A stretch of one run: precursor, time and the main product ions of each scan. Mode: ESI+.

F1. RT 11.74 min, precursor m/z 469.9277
(107.9683,56)
(129.9881,100)
(132.9883,42)
(152.0736,38)
(158.9629,90)
(175.0115,56)
(197.9758,64)
(200.9533,51)
(226.9524,37)
(229.2277,27)
(236.1432,32)
(259.1214,42)
(265.7175,23)
(265.9576,36)
(266.2986,29)
(266.8770,42)
(282.1224,20)
(294.1483,47)
(311.1043,21)
(355.1413,46)
(467.5450,22)
(468.2683,27)

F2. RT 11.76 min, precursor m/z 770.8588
(150.1288,8)
(158.9686,14)
(159.9683,6)
(184.0750,12)
(193.0878,6)
(226.9535,100)
(265.9868,7)
(294.9416,29)
(306.9898,7)
(362.9294,59)
(363.9287,10)
(382.3082,7)
(430.9195,24)
(431.9247,9)
(499.8992,7)
(566.9074,7)
(598.8315,7)
(699.1429,8)
(767.3120,6)
(767.5955,9)
(767.8137,6)
(768.6108,9)

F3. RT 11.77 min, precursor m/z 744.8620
(124.0528,26)
(135.1059,27)
(158.9634,59)
(200.9576,40)
(210.0517,30)
(226.9530,100)
(265.9773,35)
(270.9829,28)
(336.9310,77)
(404.9153,87)
(405.9213,45)
(411.0490,25)
(430.9159,25)
(469.9262,57)
(472.9137,88)
(474.9402,45)
(540.8992,45)
(541.9034,30)
(605.9122,28)
(668.8929,27)
(686.4472,25)
(707.2386,27)

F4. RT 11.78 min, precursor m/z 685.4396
(158.9642,19)
(226.9478,19)
(228.9536,20)
(258.9356,22)
(265.1015,16)
(327.7062,20)
(328.9214,24)
(355.0652,19)
(404.9147,16)
(412.8869,19)
(415.1871,19)
(430.9382,18)
(431.1035,16)
(437.8778,15)
(446.8984,23)
(464.8936,20)
(491.9100,17)
(526.8459,15)
(615.4256,22)
(615.5025,22)
(616.5237,22)
(685.4432,100)

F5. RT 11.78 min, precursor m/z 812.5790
(149.8948,7)
(150.1280,100)
(151.1295,15)
(184.0750,8)
(200.9521,9)
(226.9511,18)
(270.9794,13)
(336.9291,13)
(401.9344,10)
(404.9270,13)
(406.9503,12)
(430.9183,7)
(472.9117,17)
(498.8911,10)
(498.9267,8)
(540.8901,18)
(608.8749,16)
(634.8914,11)
(647.5611,9)
(747.8932,9)
(808.5905,9)
(809.5978,21)

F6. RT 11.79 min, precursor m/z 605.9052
(129.9859,29)
(132.9883,18)
(158.9669,18)
(200.9550,100)
(226.9553,69)
(243.9503,18)
(250.1659,16)
(265.9656,27)
(266.9669,27)
(267.9738,16)
(268.9618,31)
(333.2488,19)
(336.9342,31)
(337.9286,18)
(403.0546,18)
(404.1141,19)
(420.8838,22)
(472.8358,19)
(540.8707,21)
(560.7631,17)
(602.4742,16)
(603.4613,23)

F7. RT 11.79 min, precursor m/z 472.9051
(129.9874,23)
(135.0061,42)
(137.0094,24)
(158.9981,33)
(173.1210,24)
(187.1361,30)
(200.9541,100)
(226.9494,23)
(265.9615,63)
(267.1176,20)
(267.9705,24)
(270.9806,79)
(271.1596,32)
(279.0587,18)
(336.9284,18)
(338.9259,20)
(339.0175,32)
(401.9406,23)
(403.2384,21)
(429.0193,27)
(470.2730,22)
(471.3336,33)

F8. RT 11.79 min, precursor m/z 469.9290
(90.9788,17)
(129.9899,47)
(130.0123,27)
(130.9922,30)
(132.9885,25)
(158.9631,100)
(179.0683,32)
(189.0687,23)
(197.9782,16)
(200.9524,70)
(210.0834,18)
(226.9586,50)
(259.1342,28)
(265.9725,50)
(266.0128,16)
(283.1127,25)
(422.8336,29)
(425.2270,33)
(427.2856,22)
(467.3084,23)
(467.5493,22)
(468.2812,22)

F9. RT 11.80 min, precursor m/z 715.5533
(218.9206,24)
(226.9543,28)
(239.9705,19)
(242.9411,15)
(261.1855,18)
(265.9667,28)
(270.9808,15)
(310.9272,17)
(315.1966,17)
(341.0066,16)
(378.9125,16)
(404.9210,27)
(422.8787,14)
(431.9427,18)
(468.8757,19)
(616.8582,17)
(646.6243,15)
(647.5627,100)
(648.5687,69)
(649.5654,29)
(651.3901,23)
(713.4711,16)

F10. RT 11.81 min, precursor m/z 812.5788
(150.1280,100)
(151.1332,16)
(158.9644,14)
(226.9531,19)
(227.9880,7)
(243.9472,7)
(336.9320,12)
(404.9170,10)
(406.9517,11)
(430.9250,15)
(469.9265,12)
(474.9516,13)
(540.8961,8)
(608.8868,7)
(610.9089,8)
(647.6166,10)
(676.8809,9)
(692.8267,7)
(703.8500,8)
(808.5856,9)
(809.5993,10)
(810.5991,8)

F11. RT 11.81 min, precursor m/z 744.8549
(135.0018,22)
(158.9650,62)
(160.9641,17)
(184.0760,23)
(200.9537,100)
(226.9517,44)
(242.9225,18)
(265.9666,32)
(270.9774,59)
(336.9322,63)
(337.9776,17)
(338.9699,40)
(403.9461,21)
(404.9182,33)
(406.9557,18)
(420.8838,17)
(422.9237,20)
(472.9034,42)
(473.9183,17)
(499.9052,17)
(542.9231,18)
(742.5765,23)

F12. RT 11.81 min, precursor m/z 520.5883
(129.9919,59)
(158.9662,51)
(175.0800,37)
(200.9605,39)
(226.9434,35)
(230.9696,27)
(231.1723,33)
(307.1119,28)
(330.8915,31)
(337.9301,27)
(382.2849,30)
(384.3110,19)
(385.1831,41)
(385.2206,31)
(429.3862,29)
(478.3609,30)
(480.9281,40)
(492.5547,27)
(517.3766,44)
(518.3700,28)
(518.4017,30)
(520.5842,100)

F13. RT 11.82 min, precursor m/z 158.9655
(91.0509,38)
(105.0518,14)
(117.0458,29)
(119.0785,41)
(130.8260,8)
(131.0629,32)
(145.0752,41)
(146.0845,100)

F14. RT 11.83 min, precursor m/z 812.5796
(147.0044,11)
(150.1290,100)
(151.1322,26)
(158.9724,19)
(184.0728,11)
(209.0030,13)
(226.9564,25)
(265.9714,11)
(270.9796,21)
(299.0565,11)
(336.9337,23)
(362.9312,13)
(363.9376,11)
(401.9362,12)
(404.9185,25)
(405.9245,11)
(472.9075,12)
(625.5180,11)
(647.5731,13)
(746.5060,11)
(749.5184,12)
(809.6006,23)

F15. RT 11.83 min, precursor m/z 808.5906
(120.0883,16)
(123.0440,19)
(135.0052,17)
(150.1284,57)
(158.9652,34)
(184.0760,21)
(200.1282,18)
(226.9567,100)
(264.9395,16)
(265.9639,43)
(336.9304,37)
(337.9337,17)
(401.9390,24)
(430.9071,29)
(434.8928,17)
(471.9015,17)
(499.9408,19)
(661.8138,17)
(729.0082,21)
(749.5099,23)
(778.4717,19)
(808.5929,41)

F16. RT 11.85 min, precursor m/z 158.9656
(144.0800,31)
(144.9365,44)
(145.0731,36)
(146.0852,100)

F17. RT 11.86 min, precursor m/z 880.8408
(217.1107,37)
(226.9525,100)
(227.9609,28)
(270.9813,28)
(284.9138,27)
(404.9303,42)
(471.8323,27)
(472.8964,39)
(474.9510,35)
(494.5841,28)
(537.9308,31)
(566.9002,52)
(577.4940,29)
(608.8878,100)
(610.9410,31)
(741.8914,37)
(764.7781,35)
(769.8003,29)
(808.5726,39)
(809.5943,28)
(815.8699,28)
(876.7504,28)

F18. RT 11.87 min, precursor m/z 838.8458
(90.9750,9)
(158.9658,13)
(176.1534,9)
(226.9537,89)
(228.9626,9)
(293.1490,12)
(294.9423,34)
(295.0091,9)
(299.9451,9)
(362.9304,91)
(363.9354,11)
(430.9172,100)
(431.9092,10)
(433.9180,17)
(434.9467,9)
(498.9074,29)
(566.8773,16)
(566.9074,13)
(567.9020,10)
(647.5457,10)
(703.4066,9)
(768.6301,10)

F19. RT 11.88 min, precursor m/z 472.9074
(129.9878,25)
(134.0208,22)
(135.0019,66)
(150.1288,34)
(158.9669,34)
(159.9708,22)
(195.1008,21)
(200.9561,100)
(230.9273,22)
(255.1260,26)
(265.1047,20)
(265.9625,24)
(266.9678,26)
(268.9688,19)
(270.9799,35)
(307.9495,23)
(319.1593,28)
(407.1685,18)
(413.2712,19)
(470.8342,19)
(471.3173,20)
(471.3446,35)

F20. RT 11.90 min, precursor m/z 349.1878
(348.1701,28)
(348.2404,28)
(349.1884,100)

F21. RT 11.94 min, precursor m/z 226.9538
(90.9939,23)
(143.0618,21)
(182.0876,23)
(182.1575,34)
(184.0939,23)
(184.2073,100)
(185.1133,23)
(198.1146,18)
(210.1151,23)
(212.1510,31)
(225.1391,8)

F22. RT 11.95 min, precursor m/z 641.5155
(123.0418,15)
(129.9875,15)
(158.9664,16)
(161.1080,12)
(176.0372,16)
(198.9531,14)
(222.9140,15)
(226.9543,52)
(244.9366,16)
(265.9706,32)
(282.8449,11)
(303.2262,11)
(337.2719,18)
(340.9441,16)
(359.2536,15)
(367.1071,12)
(371.1411,13)
(393.0527,15)
(437.1577,14)
(559.5148,15)
(639.4333,12)
(641.5128,100)

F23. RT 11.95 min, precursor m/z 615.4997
(169.0419,24)
(205.0428,23)
(226.9502,22)
(242.9318,21)
(267.1046,27)
(270.9860,27)
(280.2302,23)
(298.9291,28)
(305.1515,20)
(336.9357,21)
(337.2682,22)
(344.1265,27)
(369.2265,20)
(374.9234,20)
(398.8822,20)
(404.9267,21)
(434.8886,21)
(482.0810,22)
(548.8284,30)
(589.8073,20)
(613.3223,26)
(615.5035,100)

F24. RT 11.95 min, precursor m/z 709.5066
(128.9525,38)
(158.9638,58)
(200.9475,35)
(217.9294,39)
(226.9527,38)
(263.2060,33)
(265.9609,35)
(301.2108,40)
(325.1676,38)
(336.9289,43)
(369.1967,38)
(371.2255,40)
(551.3256,37)
(558.0753,35)
(563.4317,51)
(641.5201,100)
(642.5188,58)
(643.5168,47)
(655.5110,36)
(705.5882,35)
(706.5507,39)
(707.5416,88)

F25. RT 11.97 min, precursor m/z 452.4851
(112.1122,4)
(123.0440,6)
(129.9965,4)
(153.0495,5)
(158.9719,5)
(189.1395,5)
(200.1995,11)
(228.2254,8)
(256.1633,5)
(256.2557,6)
(256.2780,5)
(257.2602,4)
(267.1143,5)
(276.9317,5)
(285.3003,6)
(292.1651,4)
(315.1366,4)
(330.2402,4)
(331.2500,5)
(345.1795,4)
(368.3857,6)
(452.4864,100)

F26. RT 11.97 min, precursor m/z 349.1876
(215.0859,19)
(243.0497,16)
(277.1371,24)
(334.1577,24)
(336.1726,22)
(349.1833,100)

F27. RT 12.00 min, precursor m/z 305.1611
(91.0537,24)
(181.1328,24)
(186.1247,14)
(212.2480,19)
(213.2481,7)
(292.1277,16)
(294.9886,14)
(303.1938,16)
(305.1569,100)

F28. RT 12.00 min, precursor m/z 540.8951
(132.9895,19)
(135.0029,44)
(140.1064,19)
(153.0102,17)
(159.9733,17)
(160.9691,19)
(197.9743,21)
(198.2239,18)
(200.9541,100)
(202.9904,26)
(222.9734,19)
(226.9562,29)
(265.9742,22)
(270.9783,26)
(271.9828,17)
(282.2896,17)
(283.2769,37)
(284.2927,28)
(339.2264,18)
(398.8702,18)
(539.2936,23)
(539.3536,20)

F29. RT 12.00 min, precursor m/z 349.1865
(123.0440,6)
(142.9523,5)
(145.9686,23)
(147.0068,25)
(148.0147,18)
(164.9348,19)
(205.0314,20)
(215.0305,18)
(216.0297,21)
(232.0567,16)
(347.2520,19)
(349.1847,100)

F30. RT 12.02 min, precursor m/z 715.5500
(158.9668,17)
(197.9690,27)
(226.9548,50)
(227.9549,21)
(230.9364,17)
(239.9623,18)
(242.9388,19)
(265.9706,18)
(276.1672,17)
(277.1470,22)
(298.9223,19)
(309.9925,20)
(340.2976,17)
(375.9337,46)
(446.9180,30)
(534.8566,20)
(557.0038,18)
(598.8608,23)
(647.5648,100)
(648.5584,43)
(649.5688,30)
(713.6200,18)

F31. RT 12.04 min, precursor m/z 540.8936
(129.9875,36)
(132.9883,17)
(135.0020,64)
(158.9646,60)
(159.9733,14)
(200.9538,100)
(201.9579,33)
(202.0614,19)
(230.9243,19)
(251.1363,16)
(254.2906,24)
(265.2895,23)
(265.9680,22)
(268.9390,21)
(270.9172,20)
(270.9807,25)
(282.2695,13)
(283.2903,14)
(329.2538,16)
(336.9363,27)
(378.9186,21)
(379.9304,15)

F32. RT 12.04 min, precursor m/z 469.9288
(129.9899,100)
(161.0146,19)
(161.9883,4)
(172.1169,22)
(174.9404,44)
(197.0795,36)
(197.9733,43)
(200.9534,20)
(226.9510,33)
(257.0751,29)
(265.9674,17)
(312.8795,26)
(319.1841,19)
(399.8685,21)
(412.8384,24)
(467.5536,35)

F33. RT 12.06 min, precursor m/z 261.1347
(121.0959,33)
(188.9920,88)
(245.1187,93)
(247.1437,55)
(248.1276,100)
(259.1310,48)

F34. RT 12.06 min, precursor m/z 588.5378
(120.0011,15)
(127.0768,12)
(129.9851,14)
(158.9641,21)
(200.9475,20)
(226.9513,19)
(230.9243,11)
(233.1494,14)
(235.0129,12)
(270.9892,11)
(300.9179,10)
(336.9138,13)
(362.9308,13)
(363.1863,11)
(390.8895,13)
(453.1638,12)
(519.2902,16)
(547.0115,13)
(570.5230,11)
(577.3506,14)
(585.3979,19)
(588.5320,100)

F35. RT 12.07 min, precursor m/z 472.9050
(90.9769,22)
(129.9884,62)
(132.9608,42)
(135.0053,100)
(140.9581,18)
(141.8716,5)
(172.1169,76)
(182.9669,45)
(198.9699,48)
(200.9543,83)
(203.0235,48)
(230.9333,34)
(261.0793,44)
(268.9661,33)
(277.0609,58)
(291.1692,46)
(294.9852,27)
(320.1235,23)
(331.8770,40)
(430.2733,17)
(470.7738,56)
(471.3195,67)

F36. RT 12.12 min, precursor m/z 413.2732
(135.0041,42)
(135.1105,23)
(150.1325,100)
(162.9447,68)
(197.9858,33)
(222.9169,42)
(225.9012,5)
(230.9333,33)
(274.9976,36)
(287.2027,30)
(371.1738,31)
(383.1648,30)
(398.1789,32)
(411.3032,39)
(411.3961,34)

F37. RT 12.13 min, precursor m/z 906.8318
(129.9919,14)
(158.9655,15)
(216.9287,11)
(226.9542,82)
(227.9611,9)
(242.1352,9)
(287.0038,9)
(294.9477,35)
(330.2330,14)
(362.9319,63)
(363.9178,9)
(420.8979,14)
(428.9368,9)
(430.9197,100)
(491.5953,9)
(498.9051,56)
(499.9109,10)
(566.8882,19)
(637.8837,13)
(668.8672,14)
(834.6105,14)
(848.5418,10)

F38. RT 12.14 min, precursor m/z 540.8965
(122.1428,88)
(129.9866,57)
(135.0050,95)
(158.9617,22)
(174.9509,36)
(177.0791,22)
(197.9746,23)
(200.9550,100)
(202.9683,28)
(226.9574,37)
(227.9582,28)
(230.9303,26)
(237.7269,25)
(254.2843,27)
(265.9634,57)
(270.9794,27)
(271.1203,21)
(282.3231,41)
(404.9147,21)
(421.9256,23)
(537.5756,24)
(538.5923,46)

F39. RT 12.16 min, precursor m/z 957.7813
(129.9851,27)
(158.9659,35)
(226.9535,100)
(242.9299,27)
(265.9641,35)
(294.9443,29)
(362.9351,71)
(363.9262,27)
(430.9242,29)
(498.9089,29)
(566.9103,33)
(570.8701,38)
(620.8536,28)
(672.7950,29)
(683.7574,28)
(689.9695,27)
(707.2650,29)
(776.3464,31)
(809.7081,27)
(922.8458,28)
(955.7375,35)
(957.7699,38)

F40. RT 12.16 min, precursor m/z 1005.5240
(135.0550,36)
(158.9617,72)
(226.9520,83)
(227.9651,35)
(265.9706,65)
(270.9827,33)
(362.9348,35)
(420.8920,42)
(430.9285,33)
(512.1223,35)
(530.8661,43)
(566.8934,43)
(579.3224,35)
(597.8871,33)
(655.9136,36)
(664.5763,35)
(695.9838,39)
(702.8811,47)
(784.6865,40)
(808.5782,35)
(851.7914,43)
(1005.5302,100)

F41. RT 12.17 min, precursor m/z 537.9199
(90.9750,21)
(129.9887,100)
(158.9657,39)
(179.9829,21)
(197.9760,23)
(198.9615,21)
(200.9544,92)
(209.0807,22)
(226.9558,27)
(227.9639,26)
(230.9303,21)
(254.2747,26)
(263.0865,24)
(265.9661,76)
(268.1367,22)
(282.3198,22)
(300.0657,28)
(309.1346,23)
(451.5215,24)
(483.5372,21)
(535.6050,33)
(536.3259,26)

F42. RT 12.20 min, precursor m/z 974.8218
(158.9629,25)
(187.0354,19)
(226.9540,71)
(243.9254,18)
(270.9794,16)
(338.0435,26)
(362.9254,33)
(387.2153,16)
(430.9174,73)
(498.9058,100)
(500.9069,18)
(527.8926,17)
(566.8956,48)
(567.8885,19)
(568.8842,26)
(634.8813,24)
(636.8737,18)
(661.8087,27)
(702.8697,21)
(704.8731,17)
(759.2788,24)
(957.7827,16)

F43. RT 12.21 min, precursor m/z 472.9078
(129.9884,78)
(135.0034,100)
(158.9645,29)
(183.0611,18)
(184.8886,21)
(200.9524,55)
(201.9653,21)
(202.9961,18)
(212.1017,19)
(228.9596,30)
(237.1473,28)
(242.9907,28)
(265.9641,26)
(268.0226,21)
(269.1772,38)
(303.8977,32)
(311.1674,21)
(339.1055,28)
(443.2372,27)
(470.3421,12)
(471.3353,20)
(471.3655,24)

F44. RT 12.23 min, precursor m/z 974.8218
(216.9228,16)
(226.9525,100)
(227.9519,16)
(249.0936,14)
(294.9339,16)
(331.2065,15)
(362.9310,61)
(430.9162,100)
(467.3084,18)
(498.9004,31)
(548.8377,15)
(566.8981,68)
(567.8831,25)
(568.9013,27)
(630.9610,17)
(634.8773,36)
(678.9210,17)
(702.7153,17)
(702.8688,30)
(768.5142,17)
(853.7733,15)
(867.5287,15)

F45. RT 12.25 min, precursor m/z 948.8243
(135.0134,24)
(158.9661,37)
(197.9830,22)
(200.9596,25)
(226.9562,100)
(242.9256,23)
(265.9609,42)
(338.9662,26)
(403.9341,24)
(404.9208,26)
(412.9193,24)
(430.9359,33)
(432.9112,28)
(472.9019,49)
(498.9178,31)
(508.5750,37)
(556.4075,21)
(566.8988,23)
(605.8928,41)
(610.9319,36)
(650.7930,28)
(676.8705,45)

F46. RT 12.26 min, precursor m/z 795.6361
(129.9919,20)
(136.1154,22)
(150.1239,19)
(184.0726,23)
(226.9522,47)
(243.9472,19)
(271.2973,19)
(333.0200,22)
(362.9305,19)
(379.9420,28)
(385.2752,21)
(391.9157,21)
(404.9107,20)
(434.9011,23)
(472.9224,19)
(473.8982,25)
(570.8748,19)
(639.2868,25)
(735.5355,22)
(792.6117,33)
(793.6213,91)
(795.6354,100)

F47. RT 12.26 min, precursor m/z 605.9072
(149.0189,23)
(158.9669,62)
(197.9914,27)
(200.9557,100)
(211.1347,20)
(216.9228,24)
(226.9531,85)
(227.9639,23)
(237.1565,20)
(249.1596,27)
(250.1218,25)
(265.9657,55)
(266.9690,21)
(336.9295,58)
(390.9013,20)
(470.8515,27)
(471.1538,22)
(510.1650,25)
(537.1743,20)
(602.4702,22)
(603.4112,33)
(603.4818,23)

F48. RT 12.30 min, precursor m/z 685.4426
(158.9669,61)
(175.0378,19)
(191.0331,20)
(200.9501,36)
(202.9932,20)
(208.9455,17)
(216.9219,26)
(226.9518,66)
(239.9723,23)
(271.0515,18)
(280.9970,17)
(294.9442,20)
(325.2322,18)
(336.9357,17)
(352.9133,19)
(462.9047,19)
(515.4379,21)
(534.3505,18)
(556.8535,21)
(626.8185,18)
(627.5512,18)
(685.4377,100)

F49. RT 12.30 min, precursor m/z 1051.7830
(129.0565,34)
(174.9983,37)
(226.9558,100)
(265.9674,24)
(294.9447,29)
(362.9223,47)
(378.9031,24)
(381.1922,28)
(386.2955,28)
(430.9135,31)
(498.9045,26)
(566.9112,28)
(608.8717,27)
(760.8589,27)
(775.8973,29)
(838.8187,35)
(865.7945,27)
(911.6288,27)
(923.8497,29)
(983.7892,69)
(984.8015,61)
(1018.8779,25)

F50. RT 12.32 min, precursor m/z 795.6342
(136.0072,25)
(136.1123,45)
(158.9605,23)
(195.0007,19)
(226.9507,62)
(235.0953,20)
(242.9286,21)
(265.9556,26)
(266.9452,20)
(336.9393,21)
(375.2742,23)
(411.0651,23)
(423.2880,22)
(430.9156,27)
(434.8969,25)
(502.8508,20)
(542.9370,20)
(738.5991,25)
(792.4884,21)
(793.6212,100)
(793.6962,21)
(795.6353,89)

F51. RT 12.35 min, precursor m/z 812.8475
(121.0805,11)
(129.9874,12)
(150.1284,100)
(151.1302,20)
(226.9548,25)
(265.9641,16)
(270.9827,11)
(336.9255,11)
(362.9354,15)
(404.9142,21)
(472.9092,20)
(474.9468,20)
(488.8801,12)
(489.0451,13)
(608.8909,14)
(609.8936,15)
(676.8710,14)
(679.5745,15)
(708.9703,12)
(710.3647,12)
(809.6031,24)
(810.6145,11)

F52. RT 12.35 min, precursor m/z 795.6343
(130.1667,17)
(158.9661,21)
(184.0786,17)
(200.9538,19)
(226.9529,48)
(242.9256,13)
(265.9609,23)
(336.9284,13)
(349.9323,13)
(362.9278,27)
(375.9453,14)
(430.9217,20)
(437.1826,15)
(456.9464,15)
(472.9153,14)
(488.8911,13)
(544.8771,16)
(654.9149,15)
(791.6371,13)
(792.6143,17)
(793.6400,19)
(795.6403,100)

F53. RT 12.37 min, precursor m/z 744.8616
(184.0696,29)
(226.9534,74)
(265.9612,76)
(270.9785,63)
(336.9334,62)
(361.2734,34)
(381.3061,32)
(401.9396,52)
(404.9185,100)
(409.2030,42)
(469.9264,31)
(472.9080,71)
(472.9873,32)
(474.9445,64)
(498.9134,29)
(537.9166,48)
(538.9285,31)
(540.8889,86)
(560.8384,31)
(574.2989,42)
(608.8973,76)
(652.8996,29)

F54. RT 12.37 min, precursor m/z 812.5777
(150.1291,100)
(151.1342,19)
(158.9689,16)
(208.0030,11)
(226.9536,25)
(265.9653,16)
(336.9320,45)
(337.9301,11)
(362.9299,13)
(401.9419,16)
(404.9173,29)
(440.1546,11)
(469.9357,17)
(472.8905,14)
(485.2017,11)
(498.9069,12)
(509.5943,10)
(540.8923,18)
(675.6010,14)
(808.6237,13)
(809.5889,17)
(810.5980,11)

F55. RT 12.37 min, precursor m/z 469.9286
(128.9502,17)
(129.9889,100)
(132.9898,29)
(158.9651,32)
(159.0358,6)
(172.1169,20)
(197.0823,21)
(197.9769,18)
(200.9567,18)
(226.9553,28)
(229.1946,8)
(240.9104,20)
(268.3062,7)
(269.0663,14)
(330.1859,19)
(330.8879,14)
(391.6611,5)
(402.8389,21)
(467.5136,38)

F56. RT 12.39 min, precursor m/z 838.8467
(158.9657,12)
(164.0109,11)
(226.9534,100)
(227.9579,20)
(265.9739,10)
(294.9460,29)
(296.9950,10)
(331.1957,12)
(336.9335,11)
(362.9279,72)
(364.9406,13)
(406.9517,11)
(430.9210,93)
(431.9209,13)
(432.9216,17)
(498.9030,41)
(566.8909,11)
(567.9005,10)
(634.8803,13)
(647.5355,12)
(757.6125,10)
(808.5702,12)

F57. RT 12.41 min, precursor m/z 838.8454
(150.1239,9)
(151.1327,8)
(158.9621,18)
(226.9547,85)
(227.9489,15)
(271.9763,11)
(294.9423,17)
(298.0008,10)
(362.9301,77)
(363.9377,14)
(430.9171,100)
(431.9266,24)
(432.9326,15)
(474.9457,11)
(498.9030,31)
(566.8896,24)
(567.8783,12)
(571.0508,9)
(574.9382,8)
(634.9033,10)
(635.8874,8)
(702.8735,8)

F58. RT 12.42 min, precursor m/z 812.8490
(150.1284,100)
(151.1297,7)
(158.9667,6)
(214.1558,7)
(226.9529,22)
(270.9874,8)
(294.9475,7)
(362.9334,11)
(399.1684,7)
(430.9172,10)
(469.9221,13)
(472.8895,10)
(473.9010,6)
(498.9081,11)
(537.9094,8)
(540.8967,13)
(540.9268,7)
(692.8477,7)
(719.8431,6)
(742.5419,6)
(782.6418,6)
(810.6129,7)

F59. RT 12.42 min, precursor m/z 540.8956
(90.9762,22)
(129.9919,44)
(130.9877,20)
(132.9998,21)
(135.0028,31)
(150.1288,21)
(179.0683,23)
(200.9535,100)
(201.9558,33)
(226.9540,35)
(227.1203,19)
(238.1537,18)
(265.9646,21)
(266.9713,27)
(267.1013,21)
(270.9777,32)
(282.3196,19)
(298.9154,17)
(324.1527,19)
(336.9320,27)
(366.8975,18)
(537.2896,26)

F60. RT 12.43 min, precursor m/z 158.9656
(103.9592,27)
(118.0535,21)
(118.0708,45)
(129.0723,26)
(131.0583,32)
(133.0801,32)
(145.0774,59)
(146.0842,100)
(157.0916,50)

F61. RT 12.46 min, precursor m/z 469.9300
(129.9899,100)
(132.0193,23)
(158.9675,24)
(161.0929,30)
(168.1014,28)
(195.0980,12)
(197.9787,19)
(199.9762,34)
(200.9586,69)
(226.9554,22)
(265.9739,24)
(295.1561,27)
(297.1700,17)
(331.1486,16)
(357.1657,34)
(369.1806,23)
(372.3229,19)
(400.2984,17)
(411.3274,20)
(459.8141,31)
(467.2309,25)

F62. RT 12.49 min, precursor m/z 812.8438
(134.0968,12)
(136.1210,15)
(150.1283,100)
(151.1293,14)
(174.9470,12)
(226.9513,52)
(265.9634,22)
(336.9434,11)
(362.9273,15)
(401.9385,17)
(404.9117,17)
(472.9179,15)
(498.9090,14)
(540.8942,19)
(541.2087,14)
(605.9067,24)
(651.8728,11)
(673.9054,11)
(676.8561,11)
(678.9139,12)
(747.5069,13)
(810.6038,11)

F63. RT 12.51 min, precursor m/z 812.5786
(107.9662,13)
(129.9851,14)
(134.0968,10)
(150.1287,100)
(151.1319,21)
(158.9622,12)
(159.0458,12)
(184.0747,42)
(200.9570,18)
(208.0007,16)
(226.9523,40)
(228.9596,12)
(239.0944,10)
(242.9316,12)
(265.9726,31)
(336.9301,15)
(362.9388,17)
(404.9237,24)
(514.8868,11)
(591.5098,15)
(608.8997,12)
(653.8560,12)

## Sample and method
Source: Homo sapiens
Mass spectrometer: maXis
Clinical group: cystic fibrosis
Material: sputum
Extract: ethyl acetate then methanol
Method: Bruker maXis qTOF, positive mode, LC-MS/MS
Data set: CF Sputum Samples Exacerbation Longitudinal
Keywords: cystic fibrosis, sputum
